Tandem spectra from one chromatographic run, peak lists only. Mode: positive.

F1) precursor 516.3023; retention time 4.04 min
87.0433 <245>
89.0595 <777>
111.0756 <300>
124.0753 <277>
133.0865 <1000>
197.1245 <197>
359.0320 <184>
513.2725 <329>

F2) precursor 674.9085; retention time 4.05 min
89.0610 <694>
133.0855 <1000>
134.0900 <249>
155.0703 <359>
177.1125 <602>
199.0937 <399>
200.1013 <213>
239.1481 <269>
243.1238 <292>
272.1529 <203>
283.1757 <306>
285.1461 <266>
287.1558 <226>
327.1992 <455>
331.1729 <252>
372.2338 <233>
375.1942 <365>
393.2048 <415>
411.2287 <216>
437.2350 <209>
463.2555 <286>
656.3718 <206>

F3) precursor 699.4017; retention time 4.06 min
89.0591 <289>
133.0868 <1000>
177.1101 <924>
221.1374 <236>
225.1031 <163>
236.0643 <143>
243.1236 <186>
261.1361 <148>
283.1730 <264>
305.1605 <246>
404.1452 <161>
466.2334 <148>
618.2527 <153>
644.0107 <535>
696.3704 <633>
696.8707 <950>
697.3132 <166>
697.3611 <281>
697.8691 <236>

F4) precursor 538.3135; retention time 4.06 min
103.0350 <449>
117.0891 <457>
133.0840 <953>
144.0776 <591>
166.0903 <1000>
173.1281 <512>
177.1173 <512>
188.1054 <472>
345.1640 <449>
441.4604 <504>
536.2788 <662>

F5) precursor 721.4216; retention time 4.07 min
87.0467 <240>
89.0601 <899>
133.0850 <763>
199.0953 <223>
283.1715 <216>
305.1522 <477>
371.2314 <240>
419.2191 <219>
701.2878 <199>
710.4032 <272>
718.3816 <1000>
718.8852 <578>
719.3521 <230>

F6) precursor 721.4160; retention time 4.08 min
89.0569 <219>
133.0865 <614>
188.0997 <179>
221.1327 <219>
265.1672 <188>
327.1995 <232>
349.1784 <191>
393.2134 <262>
437.2382 <185>
463.2531 <327>
525.2797 <176>
596.2772 <201>
718.3781 <1000>
718.8305 <194>
718.9011 <383>
719.3896 <355>

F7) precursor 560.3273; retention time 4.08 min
133.0855 <451>
166.0909 <863>
188.1012 <423>
232.1318 <657>
235.1107 <326>
339.1513 <377>
518.1364 <326>
557.2941 <1000>
557.8126 <669>
558.2989 <463>
558.7972 <371>

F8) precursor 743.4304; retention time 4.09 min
89.0601 <560>
133.0862 <1000>
177.1127 <383>
305.1548 <296>
436.7439 <243>
732.9145 <370>
740.3945 <362>
740.9059 <325>
741.3893 <366>

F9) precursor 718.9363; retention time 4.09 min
89.0593 <777>
117.0892 <327>
133.0857 <1000>
155.0680 <550>
178.1137 <346>
283.1751 <365>
287.1511 <322>
291.1708 <313>
309.6681 <375>
331.1844 <360>
349.1809 <327>
351.1961 <417>
393.2246 <284>
394.2125 <284>
481.2680 <488>

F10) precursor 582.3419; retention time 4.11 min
133.0845 <1000>
177.1154 <692>
449.0392 <617>
549.3395 <551>
558.0053 <533>
579.2996 <822>
580.2744 <570>

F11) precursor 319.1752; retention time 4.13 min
79.0533 <44>
106.0649 <280>
107.0746 <65>
108.0807 <53>
120.0801 <84>
124.0731 <41>
132.0810 <66>
133.0882 <35>
134.0599 <366>
135.0682 <60>
136.0737 <90>
148.0751 <1000>
149.0799 <161>
150.0882 <48>
166.0852 <377>
167.0865 <48>
176.0703 <105>
177.0750 <50>
194.0804 <259>
195.0848 <34>

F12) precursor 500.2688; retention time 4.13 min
85.0321 <484>
133.0853 <1000>
145.0486 <817>
146.0550 <643>
166.0889 <770>
177.1109 <643>
268.1066 <540>
332.0485 <508>
374.2197 <603>
393.2129 <484>

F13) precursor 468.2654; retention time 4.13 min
81.0662 <33>
110.0708 <75>
157.0755 <33>
180.1067 <48>
211.1224 <55>
225.1401 <33>
283.1522 <40>
285.1573 <216>
286.1573 <46>
343.1245 <31>
343.1659 <197>
344.1717 <1000>
345.1757 <132>
346.1834 <60>

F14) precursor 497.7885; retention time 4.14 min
89.0610 <952>
101.0216 <517>
133.0838 <490>
145.0506 <1000>
155.0665 <415>
205.0493 <517>
221.1370 <578>
260.1254 <415>
308.9229 <401>
309.0866 <428>
383.1363 <490>
451.1505 <497>

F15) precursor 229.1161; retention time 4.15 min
81.0707 <64>
91.0538 <195>
103.0550 <54>
116.0484 <162>
117.0556 <63>
118.0657 <200>
131.0580 <77>
132.0815 <67>
143.0590 <64>
144.0690 <95>
147.0920 <82>
149.0590 <53>
157.0756 <352>
159.0912 <1000>
165.0676 <59>
171.0803 <346>
172.0854 <57>
173.0995 <54>
186.1030 <815>
201.1133 <85>

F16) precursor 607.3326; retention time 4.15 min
247.1091 <63>
325.1045 <52>
330.1519 <106>
343.1609 <64>
344.1736 <53>
358.1509 <239>
359.1581 <1000>
360.1601 <281>
404.1862 <57>
454.2322 <76>
464.2195 <294>
465.2285 <149>
466.2263 <125>
482.2233 <253>
567.2825 <53>
589.3027 <108>
604.3375 <296>
604.8397 <173>

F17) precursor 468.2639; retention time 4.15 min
150.0534 <99>
180.0986 <84>
181.1112 <57>
285.1595 <150>
301.1569 <91>
343.1647 <165>
344.1717 <1000>
345.1783 <352>
346.1755 <65>
349.0242 <57>
454.1238 <65>
466.2964 <55>

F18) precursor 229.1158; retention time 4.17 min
91.0546 <177>
103.0542 <43>
105.0695 <74>
116.0496 <228>
117.0582 <76>
118.0641 <242>
132.0806 <76>
133.0762 <31>
144.0654 <91>
145.0739 <80>
146.0851 <97>
157.0755 <183>
158.0784 <54>
159.0915 <1000>
160.0975 <126>
169.0614 <46>
170.0682 <112>
171.0789 <320>
172.0840 <82>
173.0882 <43>
174.1017 <98>
175.0873 <38>
184.0836 <43>
186.1029 <732>
187.1037 <58>
197.0589 <39>
201.1139 <55>

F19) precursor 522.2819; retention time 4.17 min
89.0586 <817>
133.0864 <1000>
144.0740 <337>
145.0483 <580>
166.0894 <479>
177.1087 <385>
249.1246 <349>
411.0496 <337>
439.4368 <343>
520.7590 <402>

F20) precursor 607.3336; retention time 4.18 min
82.9462 <56>
247.1074 <44>
343.1620 <53>
358.1514 <274>
359.1600 <1000>
360.1663 <318>
421.2334 <59>
448.2163 <53>
463.2242 <48>
464.2186 <193>
465.2206 <138>
466.2346 <82>
482.2257 <269>
483.2310 <128>
589.3022 <171>
604.3401 <117>
604.8391 <100>

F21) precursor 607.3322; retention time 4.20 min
180.1012 <33>
331.1606 <30>
341.1470 <34>
343.1638 <37>
348.1945 <38>
358.1508 <195>
359.1596 <1000>
360.1642 <161>
361.1734 <51>
464.2169 <145>
465.2294 <119>
466.2301 <51>
467.2448 <32>
482.2291 <160>
483.2342 <77>
589.3056 <36>
604.3384 <36>

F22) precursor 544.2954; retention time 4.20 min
89.0576 <429>
133.0835 <1000>
144.0744 <803>
166.0891 <490>
177.1116 <680>
331.1743 <401>
349.1805 <490>
501.7549 <415>

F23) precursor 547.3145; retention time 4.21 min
177.1086 <80>
287.0477 <66>
306.1632 <61>
349.1852 <74>
444.1108 <59>
505.3163 <58>
544.2798 <1000>
544.7791 <400>
545.2350 <73>
545.2841 <458>
545.6237 <59>
545.7877 <78>

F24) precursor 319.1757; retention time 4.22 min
106.0657 <269>
107.0709 <129>
120.0812 <73>
121.0849 <36>
124.0754 <128>
125.0798 <44>
130.0664 <35>
132.0807 <114>
134.0596 <330>
135.0667 <190>
136.0722 <62>
148.0752 <1000>
149.0796 <135>
150.0933 <38>
166.0857 <509>
176.0705 <284>
177.0780 <49>
194.0809 <367>
214.1159 <31>
231.1498 <36>

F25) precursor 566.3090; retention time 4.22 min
89.0601 <222>
133.0847 <1000>
144.0748 <315>
145.0510 <263>
166.0898 <511>
177.1105 <263>
188.1056 <222>
198.8417 <211>
210.1129 <293>
564.3552 <222>

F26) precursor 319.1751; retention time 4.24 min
106.0645 <350>
107.0721 <86>
108.0806 <99>
119.0696 <46>
120.0814 <112>
124.0760 <116>
125.0786 <46>
132.0798 <65>
134.0614 <180>
135.0650 <113>
136.0766 <63>
148.0763 <1000>
149.0815 <132>
164.0703 <67>
166.0851 <368>
167.0896 <62>
176.0688 <240>
178.0879 <54>
194.0793 <243>
283.1485 <54>

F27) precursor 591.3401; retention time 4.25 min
99.0454 <53>
133.0871 <76>
148.1145 <49>
202.1172 <56>
215.1408 <43>
263.1431 <47>
481.2574 <43>
588.3020 <1000>
588.8069 <504>
589.3071 <228>
589.8063 <120>

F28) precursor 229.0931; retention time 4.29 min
68.9965 <47>
77.0384 <182>
79.0545 <109>
81.0338 <51>
91.0545 <424>
95.0490 <42>
103.0536 <51>
105.0450 <131>
107.0485 <1000>
108.0527 <70>
115.0539 <125>
119.0493 <135>
120.0565 <164>
121.0277 <76>
121.0631 <45>
127.0546 <52>
128.0613 <83>
129.0677 <59>
131.0491 <67>
135.0435 <64>
136.0513 <53>
141.0695 <87>
152.0623 <101>
153.0688 <226>
154.0757 <89>
155.0598 <49>
155.0846 <107>
157.0658 <42>
164.0641 <49>
165.0693 <744>
166.0746 <98>
168.0566 <44>
181.0655 <191>
182.0709 <81>
183.0782 <45>
193.0683 <44>

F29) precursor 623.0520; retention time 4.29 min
229.0854 <56>
289.9417 <45>
331.9552 <86>
351.9621 <51>
353.9556 <54>
393.9703 <122>
413.9749 <94>
415.9725 <74>
455.9861 <140>
457.9878 <46>
475.9953 <212>
477.9901 <340>
540.0053 <1000>
541.0088 <84>
558.0156 <266>

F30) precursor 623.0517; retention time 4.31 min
289.9418 <64>
291.9385 <56>
331.9539 <69>
351.9597 <66>
373.1783 <57>
393.9697 <173>
413.9761 <118>
415.9723 <145>
455.9869 <194>
457.9848 <79>
465.2259 <59>
475.9933 <184>
477.9900 <380>
540.0061 <1000>
541.0089 <121>
558.0171 <318>
559.0174 <49>

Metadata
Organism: Homo sapiens
Acquired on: maXis
Preparation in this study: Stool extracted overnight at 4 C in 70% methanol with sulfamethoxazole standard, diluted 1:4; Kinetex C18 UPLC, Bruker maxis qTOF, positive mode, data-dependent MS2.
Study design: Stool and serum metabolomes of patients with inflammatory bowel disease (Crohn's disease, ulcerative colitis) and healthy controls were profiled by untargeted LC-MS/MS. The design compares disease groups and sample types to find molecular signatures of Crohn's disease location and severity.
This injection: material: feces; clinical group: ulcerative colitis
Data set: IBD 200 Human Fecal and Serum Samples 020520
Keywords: human, fecal, IBD
